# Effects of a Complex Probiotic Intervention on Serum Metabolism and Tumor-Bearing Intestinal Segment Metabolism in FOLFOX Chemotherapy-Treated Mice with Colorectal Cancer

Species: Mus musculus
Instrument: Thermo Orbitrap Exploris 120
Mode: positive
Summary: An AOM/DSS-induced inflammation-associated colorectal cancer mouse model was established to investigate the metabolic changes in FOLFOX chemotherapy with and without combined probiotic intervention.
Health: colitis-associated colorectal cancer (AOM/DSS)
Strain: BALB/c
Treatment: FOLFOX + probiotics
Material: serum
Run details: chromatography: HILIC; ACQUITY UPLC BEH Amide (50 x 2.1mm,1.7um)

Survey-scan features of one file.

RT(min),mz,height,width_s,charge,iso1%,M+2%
0.10,74.097,1.4e7,9,-,-,-
0.16,74.097,1.4e7,3,-,-,-
0.24,74.096,1.6e7,8,-,-,-
0.24,504.324,3.9e6,3,-,-,-
0.24,532.355,3.2e6,3,-,-,-
0.25,663.454,4.1e7,2,1,45,12
0.25,680.481,2.9e7,2,1,47,-
0.25,776.233,2.5e7,2,1,70,56
0.25,702.214,2.4e7,2,1,63,48
0.25,850.251,2.0e7,2,1,82,68
0.25,736.543,1.5e7,2,1,52,-
0.25,924.270,1.3e7,2,1,85,78
0.25,536.166,1.2e7,2,1,45,30
0.25,610.184,9.4e6,2,1,61,35
0.25,992.771,5.6e6,3,1,67,-
0.25,684.204,5.3e6,2,1,66,-
0.26,429.373,2.3e8,3,-,-,-
0.26,430.379,1.5e8,2,1,22,3
0.26,446.399,1.2e8,2,1,32,-
0.26,658.541,4.9e7,3,1,46,-
0.26,682.541,3.8e7,3,1,48,-
0.26,684.556,3.4e7,3,1,45,28
0.26,660.556,3.3e7,3,1,40,25
0.26,445.368,1.5e7,3,1,22,-
0.26,554.176,1.3e7,2,-,-,-
0.26,920.770,1.3e7,3,1,69,-
0.26,708.512,1.2e7,3,1,53,-
0.26,944.771,1.2e7,3,1,64,-
0.26,531.274,1.1e7,2,-,-,-
0.26,968.771,1.0e7,3,1,71,-
0.26,371.101,1.0e7,2,-,-,-
0.26,576.332,9.8e6,2,-,-,-
0.26,638.337,9.1e6,3,-,-,-
0.26,922.784,8.6e6,3,1,50,26
0.26,946.785,8.4e6,3,1,59,-
0.26,654.332,8.3e6,2,-,-,-
0.26,706.541,8.3e6,3,1,52,-
0.26,648.521,8.3e6,2,-,-,-
0.26,650.536,8.2e6,2,-,-,-
0.26,548.301,8.2e6,2,-,-,-
0.26,656.525,7.4e6,3,1,47,-
0.26,918.755,6.0e6,3,1,68,-
0.26,896.770,5.5e6,3,1,63,-
0.26,632.525,4.9e6,3,1,43,-
0.26,730.541,4.8e6,3,1,51,-
0.26,942.755,4.4e6,3,1,61,-
0.26,812.655,4.3e6,3,1,52,-
0.26,898.785,4.1e6,3,1,65,-
0.26,994.784,4.1e6,3,1,55,-
0.26,666.369,3.8e6,3,-,-,-
0.26,894.755,3.3e6,3,1,51,-
0.27,338.342,4.6e8,2,-,-,-
0.27,369.352,7.6e7,3,1,29,-
0.27,636.557,4.2e7,3,1,41,-
0.27,520.509,3.5e7,2,-,-,-
0.27,634.541,2.7e7,3,1,44,-
0.27,638.572,1.5e7,3,1,42,-
0.27,385.347,1.4e7,4,-,-,-
0.27,610.542,1.2e7,2,-,-,-
0.27,714.620,7.5e6,3,-,-,-
0.27,383.331,7.1e6,3,-,-,-
0.27,655.314,6.1e6,3,1,43,-
0.27,339.290,4.3e6,3,-,-,-
0.27,337.274,3.9e6,3,-,-,-
0.27,641.514,3.7e6,2,-,-,-
0.28,282.279,1.9e7,2,-,-,-
0.28,228.196,4.8e6,3,-,-,-
0.29,415.212,5.0e8,3,1,27,-
0.29,432.238,1.6e8,3,-,-,-
0.31,758.569,1.2e9,2,1,46,-
0.31,786.600,6.6e8,3,1,49,20
0.31,760.583,4.8e8,3,1,40,10
0.31,811.604,2.0e8,3,1,42,13
0.31,785.587,7.8e7,2,-,-,-
0.31,772.584,2.5e7,3,1,48,-
0.31,90.067,1.8e7,3,-,-,-
0.31,837.613,1.7e7,2,-,-,-
0.31,90.179,9.0e6,3,-,-,-
0.31,732.553,4.4e6,4,1,39,-
0.31,838.627,4.3e6,3,1,45,22
0.31,89.843,3.6e6,2,-,-,-
0.31,184.073,3.5e6,3,-,-,-
0.31,798.594,3.4e6,3,1,37,-
0.32,734.569,2.9e7,5,1,42,12
0.32,84.510,1.6e7,3,-,-,-
0.32,332.331,1.5e7,2,-,-,-
0.32,87.512,1.5e7,3,-,-,-
0.32,780.552,1.4e7,6,1,47,-
0.32,84.621,7.8e6,3,-,-,-
0.32,800.616,5.7e6,3,1,50,21
0.32,746.606,4.8e6,5,1,51,-
0.33,304.300,5.1e7,3,1,21,-
0.33,807.636,3.5e7,3,1,51,29
0.33,805.622,1.5e7,3,-,-,-
0.33,803.604,3.4e6,3,1,62,-
0.35,705.587,1.7e7,4,1,40,8
0.35,731.606,1.4e7,4,1,37,11
0.35,813.683,1.1e7,4,1,46,14
0.35,729.590,9.7e6,3,1,48,-
0.35,702.563,3.7e6,3,-,-,-
0.37,796.525,7.9e6,5,1,44,-
0.37,828.551,6.5e6,6,1,56,-
0.37,824.557,6.2e6,5,1,43,25
0.37,798.539,4.7e6,6,-,-,-
0.38,184.060,3.6e6,3,-,-,-
0.39,169.076,1.5e7,3,1,12,-
0.39,223.154,6.5e6,3,1,12,-
0.39,191.081,5.1e6,3,-,-,-
0.39,171.092,4.3e6,3,-,-,-
0.39,137.071,3.6e6,3,-,-,-
0.39,466.353,3.4e6,3,1,34,-
0.39,203.081,3.3e6,3,-,-,-
0.40,319.227,2.3e7,3,-,-,-
0.40,301.216,1.1e7,3,-,-,-
0.40,343.227,7.1e6,3,-,-,-
0.40,173.071,6.7e6,3,1,10,-
0.41,175.087,1.1e7,4,1,9,-
0.41,316.321,8.2e6,2,-,-,-
0.41,209.138,6.0e6,3,-,-,-
0.42,274.274,6.2e8,2,1,18,-
0.42,302.305,1.8e7,2,-,-,-
0.42,288.290,1.7e7,3,-,-,-
0.42,346.332,1.6e7,3,-,-,-
0.42,192.159,9.5e6,3,-,-,-
0.42,902.575,4.8e6,3,1,57,17
0.42,100.076,3.9e6,3,-,-,-
0.43,318.300,2.3e8,2,1,20,-
0.43,362.326,9.5e7,3,1,22,-
0.43,74.096,1.9e7,13,-,-,-
0.43,246.243,1.5e7,2,1,13,-
0.43,89.071,1.1e7,2,-,-,-
0.43,860.587,7.7e6,2,1,46,-
0.43,858.572,5.9e6,2,-,-,-
0.43,802.621,4.3e6,3,-,-,-
0.43,792.552,4.2e6,5,1,48,-
0.45,700.572,3.9e7,3,-,-,-
0.45,195.123,1.4e7,3,1,8,-
0.45,535.035,8.7e6,3,1,27,14
0.45,78.175,4.9e6,3,-,-,-
0.46,703.575,9.7e7,7,1,43,17
0.46,127.080,3.3e7,3,1,7,-
0.46,123.055,3.1e7,3,1,6,-
0.46,406.353,1.7e7,2,1,24,-
0.46,731.606,1.1e7,7,1,45,15
0.46,813.684,1.1e7,7,1,49,15
0.46,811.668,8.7e6,7,1,53,-
0.46,729.591,8.0e6,7,-,-,-
0.46,151.096,7.0e6,3,-,-,-
0.46,239.149,3.3e6,3,-,-,-
0.47,218.211,1.2e7,3,1,13,-
0.47,701.559,9.7e6,7,1,47,-
0.47,300.290,8.4e6,3,1,23,-
0.47,282.279,8.1e6,3,1,21,-
0.47,262.238,6.2e6,3,1,12,-
0.47,283.175,6.2e6,3,1,11,-
0.47,300.202,5.2e6,3,1,11,-
0.47,450.379,5.0e6,3,1,30,-
0.47,689.559,3.5e6,7,1,41,10
0.49,344.228,1.6e7,3,1,16,-
0.49,327.201,5.8e6,3,1,18,-
0.49,90.067,5.4e6,5,-,-,-
0.50,388.254,2.1e7,3,1,19,4
0.51,84.286,8.1e6,6,-,-,-
0.51,84.510,4.7e6,3,-,-,-
0.51,84.397,3.8e6,7,-,-,-
0.52,432.280,2.1e7,3,1,18,4
0.52,846.638,1.5e7,3,1,53,-
0.52,87.401,1.3e7,7,-,-,-
0.52,92.845,6.2e6,3,-,-,-
0.52,87.512,5.5e6,9,-,-,-
0.53,818.605,4.3e7,3,1,52,-
0.53,92.734,3.8e7,3,-,-,-
0.53,854.568,2.7e7,3,1,58,-
0.53,89.619,1.7e7,4,-,-,-
0.53,476.306,1.3e7,3,1,24,-
0.53,816.590,1.1e7,3,1,45,-
0.53,848.654,1.0e7,3,-,-,-
0.53,822.636,8.3e6,3,1,47,-
0.53,878.569,5.8e6,2,-,-,-
0.53,850.666,4.4e6,4,-,-,-
0.53,804.592,3.9e6,3,-,-,-
0.53,824.652,3.9e6,3,1,46,-
0.53,791.619,3.8e6,3,-,-,-
0.54,834.600,1.8e9,3,1,53,18
0.54,832.585,2.7e8,3,1,53,-
0.54,92.845,4.1e7,3,-,-,-
0.54,766.574,3.6e7,3,1,51,23
0.54,790.574,3.0e7,3,1,58,-
0.54,856.582,2.4e7,3,1,52,-
0.54,794.605,2.3e7,3,1,44,28
0.54,838.626,2.1e7,3,1,39,14
0.54,830.568,2.1e7,3,1,55,-
0.54,90.179,1.9e7,2,-,-,-
0.54,792.589,1.9e7,3,1,41,-
0.54,848.615,1.7e7,3,1,49,15
0.54,89.731,1.7e7,3,-,-,-
0.54,872.555,1.3e7,3,1,50,19
0.54,860.615,1.2e7,3,1,59,-
0.54,92.510,1.1e7,3,-,-,-
0.54,92.957,1.0e7,2,-,-,-
0.54,776.558,8.8e6,4,1,48,26
0.54,862.630,6.6e6,3,1,45,-
0.54,520.333,4.8e6,3,1,35,-
0.54,90.291,4.0e6,5,-,-,-
0.56,810.600,1.3e9,3,1,51,16
0.56,90.067,5.9e7,3,-,-,-
0.56,820.584,4.7e7,3,1,50,19
0.56,86.952,1.6e7,3,-,-,-
0.56,824.614,8.9e6,3,1,54,23
0.56,848.556,7.1e6,3,1,55,19
0.56,90.290,6.9e6,3,-,-,-
0.56,811.684,4.0e6,3,-,-,-
0.57,806.569,2.2e9,3,1,51,19
0.57,89.619,1.0e8,3,-,-,-
0.57,89.731,5.2e7,3,-,-,-
0.57,796.583,2.4e7,3,1,64,24
0.57,332.331,2.3e7,3,1,25,-
0.57,828.551,2.1e7,4,1,47,-
0.57,844.525,1.3e7,4,1,52,28
0.57,89.842,1.2e7,3,-,-,-
0.57,748.527,4.3e6,6,1,55,-
0.58,782.569,9.6e8,3,1,49,-
0.58,304.300,6.6e7,3,1,24,-
0.58,86.953,4.6e7,3,-,-,-
0.58,804.552,2.1e7,3,1,57,-
0.58,84.286,1.5e7,3,-,-,-
0.58,820.526,7.4e6,3,1,38,26
0.58,84.396,6.4e6,4,-,-,-
0.58,792.551,4.0e6,7,1,63,-
0.59,786.600,1.2e9,5,1,49,19
0.59,87.401,5.8e7,4,-,-,-
0.59,87.512,2.8e7,4,-,-,-
0.59,87.177,1.2e7,4,-,-,-
0.59,84.621,1.1e7,2,-,-,-
0.59,800.617,1.0e7,4,1,53,21
0.59,787.699,4.4e6,3,-,-,-
0.60,824.558,6.6e6,5,1,60,-
0.60,744.591,4.0e6,6,1,46,-
0.60,87.624,3.7e6,5,-,-,-
0.61,772.584,4.4e7,5,1,56,-
0.61,780.552,4.2e7,4,1,52,-
0.62,758.570,3.3e9,4,1,47,-
0.62,760.582,1.4e9,4,1,38,10
0.62,84.286,1.5e8,3,-,-,-
0.62,84.397,7.3e7,4,-,-,-
0.62,84.510,5.8e7,3,-,-,-
0.62,756.554,3.1e7,5,1,46,-
0.62,796.526,2.7e7,3,1,40,-
0.62,84.621,2.1e7,3,-,-,-
0.62,798.537,1.0e7,3,1,36,-
0.62,746.606,9.7e6,5,1,48,-
0.62,764.523,8.8e6,5,1,43,-
0.62,746.569,7.5e6,5,1,55,-
0.62,81.619,7.1e6,3,-,-,-
0.62,184.073,6.5e6,7,-,-,-
0.62,770.570,5.3e6,5,2,50,-
0.62,84.733,4.9e6,5,-,-,-
0.62,769.554,4.8e6,4,-,-,-
0.62,768.551,4.7e6,7,-,-,-
0.62,748.583,3.4e6,4,-,-,-
0.63,734.569,1.5e8,5,1,47,11
0.63,732.553,2.1e7,4,1,40,-
0.63,744.553,1.4e7,5,1,43,-
0.63,730.536,5.1e6,4,1,49,-
0.63,740.520,3.6e6,5,1,57,-
0.64,706.536,3.9e6,4,1,55,-
0.65,716.523,5.0e6,5,1,44,-
0.68,703.575,1.3e7,11,1,41,14
0.74,74.096,1.2e7,11,-,-,-
0.74,230.248,5.9e6,5,1,14,-
0.84,74.096,1.2e7,6,-,-,-
0.88,74.096,1.2e7,7,-,-,-
0.95,150.112,5.9e6,3,1,7,-
1.05,139.050,4.1e6,6,1,7,-
1.12,74.096,1.3e7,14,1,5,-
1.12,833.653,3.9e6,11,1,54,-
1.13,809.650,2.0e7,31,1,50,-
1.13,154.061,9.4e6,5,1,6,-
1.13,286.103,8.2e6,5,1,11,-
1.13,777.590,4.8e6,12,1,52,-
1.15,113.035,5.0e6,5,1,5,-
1.19,285.047,5.3e6,22,-,-,-
1.19,287.044,3.3e6,27,-,-,-
1.20,283.050,3.4e6,22,-,-,-
1.21,446.053,4.0e6,33,-,-,-
1.21,707.076,3.9e6,19,1,8,-
1.21,444.056,3.5e6,23,-,-,-
1.22,713.067,3.7e7,19,1,11,79
1.22,1192.093,5.1e6,19,1,18,-
1.22,1196.087,4.7e6,19,1,16,71
1.23,711.070,3.2e7,19,1,11,-
1.23,717.061,1.7e7,19,1,8,41
1.23,338.050,1.6e7,16,-,-,-
1.23,709.073,1.6e7,19,1,10,-
1.23,340.047,1.3e7,17,-,-,-
1.23,336.053,8.7e6,16,-,-,-
1.23,177.043,8.1e6,16,-,-,-
1.23,179.040,7.7e6,16,-,-,-
1.23,342.044,5.2e6,19,-,-,-
1.24,137.046,4.0e8,4,1,6,-
1.24,114.066,2.4e8,6,1,0,-
1.24,115.069,1.1e7,6,1,2,-
1.24,227.125,6.1e6,4,1,8,-
1.25,250.104,2.7e7,5,1,10,-
1.25,273.084,1.2e7,5,1,12,-
1.25,138.043,6.0e6,7,1,6,-
1.25,1194.090,5.4e6,19,1,20,-
1.28,74.096,1.3e7,11,-,-,-
1.36,448.342,3.9e6,13,1,31,-
1.43,428.374,8.0e6,13,-,-,-
1.44,155.174,8.1e6,3,1,6,-
1.44,775.575,5.6e6,13,-,-,-
1.45,426.358,3.2e7,11,1,28,-
1.45,803.606,1.1e7,13,1,48,-
1.51,805.621,3.5e7,15,1,53,-
1.52,807.637,8.2e7,13,1,51,-
1.52,424.342,1.3e7,10,1,27,-
1.52,89.738,3.9e6,9,-,-,-
1.56,400.342,2.1e7,9,1,26,4
1.57,813.683,5.1e7,11,1,50,14
1.57,811.668,3.9e7,11,1,52,-
1.57,398.326,5.3e6,8,1,26,-
1.58,799.668,3.8e6,14,1,53,-
1.61,102.128,4.3e6,6,1,7,-
1.61,781.621,3.6e6,13,1,50,-
1.65,78.175,8.1e6,2,-,-,-
1.68,757.621,2.5e7,4,1,49,-
1.68,785.652,1.6e7,12,1,49,27
1.68,755.606,1.6e7,4,1,43,-
1.68,783.637,1.5e7,9,1,51,-
1.68,372.311,1.4e7,5,1,22,-
1.68,753.589,5.7e6,4,1,34,-
1.68,78.063,4.1e6,3,-,-,-
1.69,731.605,2.4e8,5,1,45,11
1.69,729.590,1.6e8,5,1,46,-
1.69,727.574,2.7e7,4,1,50,-
1.69,741.530,2.1e7,7,1,44,-
1.69,370.295,1.3e7,5,1,22,-
1.69,81.290,1.0e7,5,-,-,-
1.69,81.066,7.6e6,5,-,-,-
1.69,745.622,6.2e6,4,1,45,12
1.69,743.606,5.6e6,4,1,55,-
1.69,81.402,4.7e6,4,-,-,-
1.69,81.178,3.3e6,5,-,-,-
1.71,715.575,6.5e6,6,1,53,-
1.71,368.279,4.1e6,6,1,25,-
1.72,78.175,1.2e8,3,-,-,-
1.72,78.287,6.1e7,7,-,-,-
1.72,717.590,2.8e7,6,1,46,12
1.73,78.398,1.5e7,4,-,-,-
1.73,743.534,3.6e6,7,-,-,-
1.74,703.575,3.4e9,7,1,43,11
1.74,701.559,3.4e8,7,1,45,-
1.74,78.176,1.4e8,4,-,-,-
1.74,725.557,3.2e7,7,1,40,-
1.74,77.952,1.5e7,7,-,-,-
1.74,184.073,1.4e7,7,1,6,-
1.74,722.546,5.7e6,6,2,97,-
1.75,704.642,5.3e6,3,-,-,-
1.75,302.215,3.5e6,6,1,15,-
1.76,508.376,3.4e6,6,1,28,-
1.77,689.559,1.3e8,7,1,43,11
1.77,76.618,6.1e6,6,-,-,-
1.77,74.096,5.9e6,3,-,-,-
1.77,550.387,3.4e6,7,-,-,-
1.78,568.339,2.7e8,6,1,34,-
1.78,300.199,5.1e6,5,1,20,-
1.78,1111.672,4.3e6,5,-,-,-
1.78,344.279,3.4e6,5,1,17,-
1.78,571.353,3.3e6,6,-,-,-
1.79,544.339,1.8e8,5,1,31,-
1.79,675.543,5.9e7,6,1,39,9
1.79,1091.703,2.3e7,5,1,64,-
1.79,548.371,4.5e6,5,-,-,-
1.79,566.322,4.4e6,5,1,41,-
1.79,506.360,3.6e6,6,-,-,-
1.79,606.295,3.2e6,5,-,-,-
1.81,524.371,1.2e9,5,1,29,5
1.81,1047.734,7.3e7,4,1,55,18
1.81,546.354,4.4e7,5,1,30,-
1.81,608.465,3.3e7,5,1,38,7
1.81,1067.703,2.1e7,4,1,57,37
1.81,562.327,1.5e7,4,1,27,10
1.82,522.355,2.6e8,5,1,29,-
1.82,1045.717,3.8e7,4,1,53,-
1.82,480.344,1.8e7,5,1,27,4
1.82,74.096,7.0e6,3,1,6,-
1.82,606.449,5.9e6,5,1,34,-
1.82,594.449,4.7e6,5,1,41,-
1.83,1043.703,4.9e7,3,1,59,-
1.83,1041.684,1.9e7,5,1,50,-
1.84,510.355,3.4e7,5,1,27,5
1.84,580.433,1.7e7,5,1,29,-
1.84,542.321,1.1e7,5,1,31,-
1.84,112.050,8.4e6,2,-,-,-
1.84,558.295,5.9e6,5,1,29,-
1.84,184.069,4.7e6,6,-,-,-
1.85,520.340,4.8e8,5,1,30,-
1.85,1015.672,8.3e7,3,1,57,-
1.85,723.430,7.9e6,3,1,41,-
